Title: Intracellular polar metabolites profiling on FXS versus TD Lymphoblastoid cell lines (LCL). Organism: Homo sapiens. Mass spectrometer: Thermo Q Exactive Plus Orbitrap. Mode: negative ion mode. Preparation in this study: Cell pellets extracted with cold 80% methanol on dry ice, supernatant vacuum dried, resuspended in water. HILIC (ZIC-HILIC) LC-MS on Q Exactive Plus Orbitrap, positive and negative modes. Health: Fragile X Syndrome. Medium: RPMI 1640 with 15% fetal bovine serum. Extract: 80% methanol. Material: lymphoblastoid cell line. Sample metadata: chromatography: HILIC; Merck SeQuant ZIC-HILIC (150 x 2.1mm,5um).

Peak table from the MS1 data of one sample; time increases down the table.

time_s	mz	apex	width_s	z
122	299.187	1.3e5	17	-
122	395.244	1.2e5	11	-
122	237.149	1.1e5	11	-
122	285.134	1.1e5	18	-
122	285.171	9.2e4	13	-
122	193.090	9.0e4	7	-
122	341.197	7.6e4	20	-
122	251.129	7.5e4	17	-
122	99.007	6.8e4	13	-
122	115.050	6.2e4	7	-
122	348.203	5.2e4	12	-
122	133.065	5.2e4	9	-
122	381.228	5.1e4	10	-
122	353.049	3.9e4	6	-
123	265.108	4.0e5	10	1
123	249.149	2.6e5	10	-
123	265.158	2.5e5	7	1
123	323.150	2.2e5	11	1
123	415.234	9.3e4	11	-
123	413.218	7.2e4	10	-
123	463.211	6.3e4	11	1
123	425.219	6.2e4	13	-
123	224.056	5.6e4	7	-
123	323.187	5.5e4	16	-
123	528.274	4.9e4	11	-
123	318.117	4.3e4	7	-
123	443.229	4.2e4	13	-
123	259.155	4.1e4	9	-
123	326.205	3.8e4	9	-
124	185.154	3.9e5	10	-
124	285.207	3.2e5	13	1
124	283.155	2.9e5	12	1
124	794.556	2.1e5	26	1
124	117.018	1.7e5	20	-
124	409.224	1.1e5	9	-
124	183.138	1.1e5	19	-
124	399.239	1.1e5	10	1
124	249.126	8.1e4	7	-
124	333.207	7.1e4	16	-
124	275.165	6.5e4	11	-
124	227.165	6.5e4	12	-
124	243.196	5.8e4	13	-
124	387.239	4.6e4	20	-
124	309.135	4.5e4	13	-
124	397.224	4.5e4	13	-
124	351.218	4.5e4	11	-
124	647.467	4.2e4	29	-
124	362.172	9.6e4	8	-
124	673.482	8.0e4	26	-
124	431.171	5.2e4	10	-
124	359.244	5.1e4	11	-
124	251.142	4.3e4	7	-
125	820.573	4.0e5	26	1
125	209.154	2.9e5	13	-
125	200.129	1.5e5	10	-
125	207.139	1.2e5	17	-
125	385.224	8.3e4	11	-
125	137.096	5.5e4	40	-
125	167.143	5.4e4	6	-
125	349.202	5.2e4	17	-
125	250.153	4.4e4	10	-
126	490.230	7.1e4	12	-
127	254.031	2.9e5	7	-
127	293.140	1.1e5	14	1
127	213.149	1.1e5	21	-
127	161.060	1.0e5	13	-
127	365.139	9.3e4	10	1
127	848.603	9.3e4	29	-
127	235.082	8.5e4	7	-
127	339.182	7.3e4	16	-
127	243.160	4.8e4	19	-
127	229.181	4.0e4	14	-
127	317.212	3.9e4	11	-
127	417.156	1.8e5	10	1
127	616.472	1.6e5	17	1
127	237.113	1.1e5	10	-
127	524.279	6.0e4	11	-
127	236.078	5.0e4	4	-
127	599.321	3.9e4	11	-
128	429.250	3.6e5	11	1
128	763.562	3.1e5	19	1
128	209.094	2.8e5	7	-
128	241.144	1.7e5	13	-
128	199.133	1.4e5	20	-
128	169.122	1.4e5	19	-
128	228.160	1.3e5	7	-
128	299.083	9.0e4	9	1
128	500.279	7.2e4	10	-
128	267.124	7.0e4	17	-
128	235.134	5.9e4	28	-
128	263.129	5.7e4	7	-
128	364.213	4.4e4	11	-
128	482.757	3.8e4	22	-
128	329.161	1.8e5	9	1
128	480.310	8.2e4	11	-
130	343.177	1.0e5	16	-
130	127.050	7.6e4	24	-
130	112.039	7.6e4	19	-
130	195.102	7.1e4	22	-
130	498.290	6.9e4	10	1
